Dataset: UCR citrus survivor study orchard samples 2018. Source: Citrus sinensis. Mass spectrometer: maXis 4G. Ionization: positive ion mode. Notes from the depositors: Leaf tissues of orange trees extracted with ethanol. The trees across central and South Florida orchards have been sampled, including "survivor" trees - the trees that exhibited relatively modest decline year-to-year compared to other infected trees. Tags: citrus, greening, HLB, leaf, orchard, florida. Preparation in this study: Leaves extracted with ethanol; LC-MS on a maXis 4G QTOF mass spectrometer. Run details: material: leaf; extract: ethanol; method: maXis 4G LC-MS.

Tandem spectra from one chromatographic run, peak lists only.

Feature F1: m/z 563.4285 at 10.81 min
- 70-100%: 563.4316
- 30-70%: 561.4021 382.2133 381.2002 252.1802
- 10-30%: 561.3223 561.2683 496.2457 495.2547 480.2533 436.2570 371.2463 343.1490 316.1764 314.1522 313.1436 291.2292 284.0982 280.0974 259.0935 253.1785 248.1018 242.1183 241.0826 240.1364 226.0873 211.1405 209.1182 189.0904 187.0760 181.0883 169.0877 135.1189 121.0283 97.1028 82.0620

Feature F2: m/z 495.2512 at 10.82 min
- 70-100%: 495.2518
- 10-30%: 335.1259
- 0-10%: 493.3466 337.1326 336.1295

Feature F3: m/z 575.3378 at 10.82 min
- 70-100%: 381.2072
- 30-70%: 382.2099
- 10-30%: 325.1458
- 0-10%: 575.3394 573.3265 440.2425 394.2403 384.2068 383.2181 353.2095 351.1502 349.1404 345.2366 340.1676 339.1582 326.1471 323.1640 313.1457 307.1329 298.1540 297.1503 283.1734 283.1298 283.0940 273.1452 271.0970 269.0782 257.0764 255.1041 243.1029 242.0484 241.0855 229.0842 163.0750 121.0271 81.0702

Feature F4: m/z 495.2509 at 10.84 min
- 70-100%: 495.2516
- 30-70%: 335.1253
- 0-10%: 493.3487 480.4183 338.1096 337.1277 336.1294 335.0833 291.0903 250.1593 196.1069 194.0897 109.1034

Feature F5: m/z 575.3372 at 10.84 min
- 70-100%: 381.2068
- 10-30%: 575.3371 382.2104 339.1593
- 0-10%: 394.2348 383.2130 354.2153 353.2106 349.1371 345.2359 340.1594 326.1488 325.1446 313.1461 311.1608 297.1464 297.1129 283.0965 273.1491 271.0928 269.0806 257.0804 255.1041 251.0680 241.0898 241.0508 161.1313 101.0710

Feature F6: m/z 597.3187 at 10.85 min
- 70-100%: 403.1889
- 30-70%: 597.3223
- 10-30%: 404.1931
- 0-10%: 595.4395 595.3622 594.3556 594.3065 594.2758 583.3502 577.4020 556.5059 421.1769 405.1949 363.1707 335.1231 324.2504 312.3160 299.0840 293.1168 289.1374 287.0734 284.0526 273.0744 257.0657 246.0949 238.1218 232.0800 229.1564 205.0824 202.1290 199.0991 181.0913 173.1385 163.1478 161.1298 81.0700

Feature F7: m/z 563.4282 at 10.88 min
- 70-100%: 563.4275
- 10-30%: 381.2075
- 0-10%: 561.3682 561.3204 506.2263 439.3438 438.3281 418.0458 382.2066 380.1906 358.2915 353.2097 328.1583 325.1465 314.1447 313.2749 313.1439 311.3062 310.2047 309.2086 298.1549 283.1013 282.2781 261.1447 259.0944 252.1754 250.1592 244.0956 226.0876 203.0291 198.0518 189.1734 187.0821 175.0775 106.0748 83.0846

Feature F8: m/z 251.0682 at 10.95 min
- 70-100%: 234.1287
- 10-30%: 235.1284 220.1063 218.1007 204.9951 196.0669 195.0637 193.0743 191.1064 180.0820 170.0945 156.0857 152.1537 141.0813 138.1366 134.1090 82.9451

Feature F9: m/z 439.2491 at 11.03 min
- 70-100%: 439.2515
- 10-30%: 437.2414 437.2073 123.0418
- 0-10%: 437.3315 424.3235 412.3119 381.1159 351.1700 350.2105 320.1256 311.1484 304.1696 292.1950 285.0551 280.0612 253.0932 251.0905 237.1214 236.1424 229.1126 191.0672 189.0916 187.0441 172.9460 171.0078 149.1321 147.1197 145.1007 137.0986 133.0984 123.0778 119.0886 114.0651 101.0450 84.0577

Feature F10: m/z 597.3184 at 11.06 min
- 70-100%: 403.1887
- 30-70%: 597.3202
- 10-30%: 404.1919
- 0-10%: 595.3159 594.4237 594.2863 560.4664 553.3080 534.2656 419.1846 405.1975 403.3265 403.2502 403.1014 402.1811 313.1505 217.1211 163.1087 161.1303 123.0409

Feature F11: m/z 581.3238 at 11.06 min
- 70-100%: 403.1877
- 30-70%: 581.3248
- 10-30%: 404.1889
- 0-10%: 579.6059 579.3178 578.3657 519.1756 513.2618 512.2648 497.2260 405.1951 385.2091 384.2117 383.2155 382.2168 381.2006 366.6962 349.1512 327.1590 325.1442 314.1525 298.0822 297.1494 285.1670 270.0876 267.1364 252.1793 239.0698 229.0865 205.0944 185.0572 166.0779 162.9050 160.1254 97.0668 95.0856

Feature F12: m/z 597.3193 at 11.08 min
- 70-100%: 597.3214 403.1895
- 10-30%: 404.1924
- 0-10%: 595.3909 595.2891 594.4100 594.3219 590.3088 582.8577 564.3849 560.3485 553.2891 510.2433 419.1656 416.3741 405.1904 403.1157 402.9848 355.2237 335.1892 287.1689 282.1480 274.0739 265.0884 259.1135 248.0152 245.1158 223.0745 213.0535 187.0380 183.0619 173.1320 161.1331 156.0910 147.1195 87.0477

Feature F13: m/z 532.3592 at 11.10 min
- 70-100%: 532.3589
- 30-70%: 313.1425
- 10-30%: 530.3015 314.1510 257.0827
- 0-10%: 530.4130 530.2657 529.3990 529.3073 521.8914 512.3042 474.2415 448.4358 403.2363 397.1932 355.1875 353.1445 325.1646 315.1431 311.1257 288.0905 271.0945 258.0817 255.1242 252.1751 229.0814 215.0582 203.1808 185.1005 166.0555 165.0780 163.0741 159.1202 133.0823 121.1040 93.0703

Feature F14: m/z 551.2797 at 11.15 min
- 70-100%: 551.2848 335.1286
- 10-30%: 549.4326 336.1355 313.1395 297.0714 196.1134
- 0-10%: 549.3765 549.3080 549.2446 548.4835 511.1996 484.3515 475.2800 437.7838 391.2478 333.1982 331.0192 310.1079 298.3405 283.0927 280.0273 261.1162 258.0751 257.0806 235.1290 231.1030 215.0309 210.1331 181.0863 177.1637 168.0617 151.1128 109.1014 95.0762 81.0693

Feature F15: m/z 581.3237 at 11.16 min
- 70-100%: 581.3245
- 10-30%: 265.0846
- 0-10%: 579.5825 579.4736 579.3890 579.3439 579.2119 561.3475 512.2569 479.2172 404.1965 403.1859 367.1740 350.1493 349.1399 339.2343 334.1160 333.1045 327.1565 321.1442 271.0954 266.0870 259.0924 239.0681 227.1196 161.1359 119.0845 95.0877

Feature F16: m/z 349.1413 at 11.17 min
- 70-100%: 349.1456
- 0-10%: 347.1835 347.1421 338.9899 330.1292 319.2133 312.1321 295.0278 289.1406 282.1117 280.0732 253.1442 251.1223 244.1722 243.0670 242.0980 241.2022 239.9962 234.1362 228.0757 227.0806 211.0962 207.1387 200.0815 199.0095 179.1108 179.0159 177.0915 171.0953 157.0134 155.0000 126.0600 120.0870 105.0355 95.0852 83.0866

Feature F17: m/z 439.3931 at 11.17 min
- 70-100%: 233.2250 231.1760 219.2062 163.1472 123.1202 109.1017 97.1021 83.0486
- 30-70%: 437.1947 421.3425 395.7219 282.9091 257.2309 245.1949 234.2527 223.0841 219.1752 207.1735 205.1615 203.1820 189.1619 177.1656 175.1454 169.1060 161.1309 159.1171 135.1183 133.1036 127.0653 125.0950 119.0841 107.0880 95.0852 81.0700
- 10-30%: 189.1864 160.9568

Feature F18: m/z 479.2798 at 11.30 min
- 70-100%: 259.0977
- 10-30%: 479.2795 260.0999 229.0484
- 0-10%: 477.4299 477.3549 477.2816 476.4029 459.3474 419.3166 418.3376 394.3080 283.0933 269.0805 261.1057 258.9561 252.0723 251.0657 245.0787 244.0724 243.0616 230.0511 229.0803 228.0769 227.0690 215.0697 201.0513 199.0775 143.0850 132.0964 123.0417 105.0709 91.0580

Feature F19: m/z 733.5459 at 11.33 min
- 70-100%: 733.5437
- 0-10%: 731.5264 731.3505 731.3102 730.5746 730.5176 730.3903 713.6115 570.5164 554.5049 515.3067 495.2870 421.2049 413.2037 395.2029 338.1083 327.1611 313.1440 311.2483 306.2859 293.2076 271.0918 269.0889 253.1738 252.1712 250.1636 241.0520 210.0913 200.1066 181.0862 177.1239 157.1042 147.1189 133.9865 121.0282 81.0700

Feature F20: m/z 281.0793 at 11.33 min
- 70-100%: 281.0815
- 10-30%: 279.1595 265.2526 248.1247 247.2468 236.1451 192.1334 182.1652 167.1454 163.1517 160.1174 156.1444 121.0887
- 0-10%: 261.8973 261.1319 249.9044 246.2251 243.0753 234.1559 224.0559 212.2030 185.0403 184.2095 149.1333 142.1248 141.0900 111.1157 85.0939 81.0674

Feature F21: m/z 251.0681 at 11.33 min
- 70-100%: 251.0703 234.1292
- 30-70%: 181.0761
- 10-30%: 248.1329 236.1384 235.1340 235.1006 234.0932 221.1291 221.1101 220.1189 219.8981 219.0027 218.1055 207.1064 205.0904 193.0859 164.0422 162.9156 123.0487 121.0639 82.0752 81.0692
- 0-10%: 188.0404 181.1307

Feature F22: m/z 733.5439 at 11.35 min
- 70-100%: 733.5449
- 10-30%: 200.1075
- 0-10%: 731.5770 731.5291 731.3671 730.5149 713.5586 611.4960 572.5171 523.1962 473.2912 369.1340 361.1974 348.9405 342.2090 327.1566 324.3246 314.1451 313.2899 313.1428 303.1177 281.0823 257.0851 253.1801 252.1737 251.1636 250.1635 196.1187 195.0988 181.0883 161.1372 158.0625 135.1174 133.1054 121.0291 119.0844

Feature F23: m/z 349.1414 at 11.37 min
- 70-100%: 349.1447
- 10-30%: 181.0852
- 0-10%: 347.2557 347.1457 346.0887 346.0077 335.1191 318.0385 302.9690 293.1285 289.1497 281.1464 267.1035 262.1553 259.0922 255.1183 245.1754 221.0731 204.0387 198.0051 190.1231 185.1215 184.8916 184.0178 179.0887 176.0742 163.1456 159.1215 123.0460 105.0693

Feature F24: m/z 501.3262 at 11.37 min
- 70-100%: 250.1595
- 10-30%: 251.1638 234.1307
- 0-10%: 499.2966 499.2542 498.2615 483.2756 479.0108 425.2519 336.1224 335.1250 259.3041 259.1083 251.1210 251.0667 237.1081 236.1372 235.1349 231.1045 230.1048 222.1238 220.1137 208.1127 205.1929 196.1152 194.0988 193.1019 191.9758 181.0876 179.0583 173.0961 170.9440 140.1165 128.0473 115.0779 111.1183

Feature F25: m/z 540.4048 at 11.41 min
- 70-100%: 266.1554 196.1122
- 30-70%: 281.0775 267.1594 181.0880
- 10-30%: 540.4030 522.3978 299.0884 285.1729 284.1667 282.0815 248.1425 238.1601 236.1418 226.1217 224.1048 197.1175 184.1147 180.0839 168.0793
- 0-10%: 537.5388 537.3019 335.1292 249.1503 234.1291 233.1882 233.0830 220.1129 210.1289 195.1028 194.0983 185.1168 182.0978 152.0624 141.0551 95.0842

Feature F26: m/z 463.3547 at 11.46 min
- 70-100%: 463.3531
- 0-10%: 461.3294 460.3800 424.3281 423.3188 423.2581 391.2115 387.2606 375.0100 367.1932 364.9505 341.0452 340.2078 307.1413 303.1623 273.0761 245.1199 245.0514 228.0704 224.0758 210.9876 194.0190 189.0609 181.0807 180.9496 179.1931 170.9971 168.9775 165.0560 161.0949 153.0758 147.1197 137.1428 135.0401 131.0692 77.0398

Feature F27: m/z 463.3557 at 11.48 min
- 70-100%: 463.3552
- 10-30%: 189.0538
- 0-10%: 461.3529 461.2524 460.3260 447.3919 445.1147 424.3430 423.3183 408.2406 403.3465 387.3527 331.2347 311.1125 290.1795 286.1827 246.1221 245.1213 243.0970 242.0914 241.0812 235.0539 233.0629 224.0826 223.2019 223.0839 201.1656 193.0889 183.0770 183.0464 177.1638 165.0921 159.0428 131.0497 123.0719 95.0835

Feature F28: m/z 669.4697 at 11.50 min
- 70-100%: 669.4711
- 10-30%: 333.2046
- 0-10%: 667.4831 667.4327 666.4916 547.4763 506.3185 449.3351 442.4704 430.3869 430.3085 390.2289 389.2299 377.3177 359.2215 349.1429 346.2473 345.2444 345.1505 339.2810 338.2695 337.2759 336.2075 334.2054 286.1278 273.0573 261.0697 253.0807 243.1700 201.1389 187.0800 181.0842 177.0934 145.1011 137.1344 123.0395

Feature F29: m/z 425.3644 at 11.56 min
- 70-100%: 425.3604
- 0-10%: 423.3081 423.2423 336.1612 322.1717 311.2950 302.2512 297.2349 297.1257 295.1490 285.2586 279.1727 270.3301 253.0998 240.1455 239.0796 219.2065 219.0765 208.9351 193.1198 177.1634 177.0866 175.1144 173.0951 163.1470 149.1286 146.1044 137.1308 137.0572 133.1043 123.0390 115.0492 109.1017 107.0854 95.0853 83.0882

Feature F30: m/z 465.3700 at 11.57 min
- 70-100%: 465.3710
- 10-30%: 462.3401
- 0-10%: 463.2318 461.3452 445.2373 444.9940 435.3407 431.3611 381.3044 377.2315 336.2181 333.2480 319.2633 307.1485 299.1656 299.0682 273.2558 272.1096 262.1077 248.9095 247.1772 245.1137 243.0658 239.1388 229.1482 211.0594 207.0279 203.1890 189.1649 185.1323 179.0745 163.1496 145.0688 133.1009 123.0423 99.0415

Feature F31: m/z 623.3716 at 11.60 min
- 70-100%: 623.3720
- 30-70%: 403.1892
- 10-30%: 404.1927
- 0-10%: 621.4694 621.4102 621.3584 621.3030 620.4366 589.4650 581.4737 540.0020 477.3948 473.2967 446.3102 405.9276 405.1903 373.9558 289.9479 284.1590 279.2011 272.2708 271.2022 223.1527 223.0643 219.1034 217.1141 193.0633 192.1871 177.1651 161.1311 135.0801 119.0820 111.0441 109.0739 95.0880 82.8887

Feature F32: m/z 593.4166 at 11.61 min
- 70-100%: 593.4156
- 30-70%: 373.2383
- 10-30%: 591.4552 389.2324 374.2416
- 0-10%: 591.3928 591.3655 590.4783 573.4775 537.3587 531.9641 519.3386 501.2702 489.3971 415.1350 403.1882 393.3463 381.2031 337.2331 334.1062 287.2534 285.2836 281.1342 259.2389 256.1257 251.0857 201.1634 193.1576 173.0600 161.1350 159.1196 149.9562 134.1035 125.0957 123.0230 92.0575

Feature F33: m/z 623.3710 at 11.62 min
- 70-100%: 623.3785 403.1862
- 10-30%: 581.3260 404.1936 313.2774 217.1228
- 0-10%: 621.4897 621.4429 621.3591 621.2904 620.5137 620.4675 620.3764 558.0161 547.2592 419.2624 418.0252 299.1183 290.9315 281.1345 277.1466 272.0575 259.0894 253.0990 245.0839 210.9236 209.0779 193.1209 166.0480 161.1384 159.0782 153.0890 131.9570 123.0828 121.0627 98.1092

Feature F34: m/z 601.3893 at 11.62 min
- 70-100%: 381.2063
- 30-70%: 601.3836 382.2128
- 10-30%: 599.4572 440.2440 345.2381 339.1567 325.1438
- 0-10%: 599.3723 584.3896 442.9381 383.2135 381.1506 351.1584 346.2527 340.1559 313.2726 297.1504 284.1335 283.0990 271.0984 269.1165 250.1523 233.0800 203.1776 193.1187 179.0688 171.0968 166.0460 161.1310 150.0516 135.0457 121.0298 119.0834 97.1000 81.0289

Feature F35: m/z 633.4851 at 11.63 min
- 70-100%: 633.4872
- 10-30%: 631.4650
- 0-10%: 631.5355 631.2913 630.4271 615.4796 601.4498 595.5644 589.2681 581.6677 575.2823 561.2772 412.2632 403.1815 376.3175 338.0981 312.0748 310.1106 307.1407 296.1337 263.8209 252.1732 251.0976 241.0808 236.1362 234.1303 232.1241 229.0923 217.1174 195.0715 193.0842 185.1324 166.0524 123.1060 123.0436 95.0851

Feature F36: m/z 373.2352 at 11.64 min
- 70-100%: 373.2380
- 10-30%: 213.0487 163.1473 139.0752 101.0580 97.0677
- 0-10%: 371.1317 370.1907 359.0798 355.0689 335.1367 327.1656 326.1508 315.0368 281.0488 279.2261 272.8512 268.9792 265.0840 233.9765 229.0095 226.9630 223.9387 221.0942 211.1350 170.0997 151.1025 145.0995 102.8587 85.1021

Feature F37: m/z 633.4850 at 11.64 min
- 70-100%: 633.4861
- 30-70%: 631.4709
- 0-10%: 631.4008 631.3360 631.2908 630.5181 630.4183 616.4673 615.5029 614.4861 613.4834 613.4301 601.4374 589.2789 559.4476 533.3721 491.3438 447.2216 415.3547 415.2090 408.2573 403.2088 393.1875 339.1062 335.1918 313.1351 310.1073 189.1640 175.9896 165.0971 161.1180 141.0903 137.0943 123.0401 121.0255 93.0673

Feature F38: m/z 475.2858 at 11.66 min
- 70-100%: 313.1467
- 10-30%: 314.1469 257.0817
- 0-10%: 473.3957 473.2697 473.2420 457.4233 315.1461 313.0555 283.0956 271.0959 270.1219 259.0963 258.0822 254.0862 251.0691 250.1561 245.1120 245.0805 243.1070 240.1934 229.0928 228.0380 217.0498 215.0700 215.0303 211.0769 203.0337 201.0645 198.1092 193.0997 175.0364 159.1163 145.0667 135.0820 81.0696

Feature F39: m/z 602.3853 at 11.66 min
- 70-100%: 440.2457
- 30-70%: 121.0287
- 10-30%: 442.2592 441.2513 381.2086 349.1412 345.2419 313.1448 245.0856 233.0843 81.0681
- 0-10%: 602.3931 600.3745 599.4483 599.3168 442.2141 440.1845 382.2089 364.1610 346.2462 343.2273 338.1023 314.1434 295.1717 281.0861 278.1004 243.1685 217.1176 166.0497 163.1503 161.1352 150.0509 133.0967 131.0838 107.0847 93.0706

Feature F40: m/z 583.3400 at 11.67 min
- 70-100%: 583.3405
- 10-30%: 581.3243 513.2593 512.2545 265.0846
- 0-10%: 581.4306 580.2927 544.3571 526.2405 524.4323 515.2786 514.2646 497.2248 495.2486 494.2477 480.2145 479.2196 475.4720 470.2453 451.1843 376.9794 327.1604 326.3466 314.1519 314.0871 294.2782 266.0848 259.0932 257.0838 249.0965 240.0827 231.1032 215.0324 209.0829 193.1189 189.1638
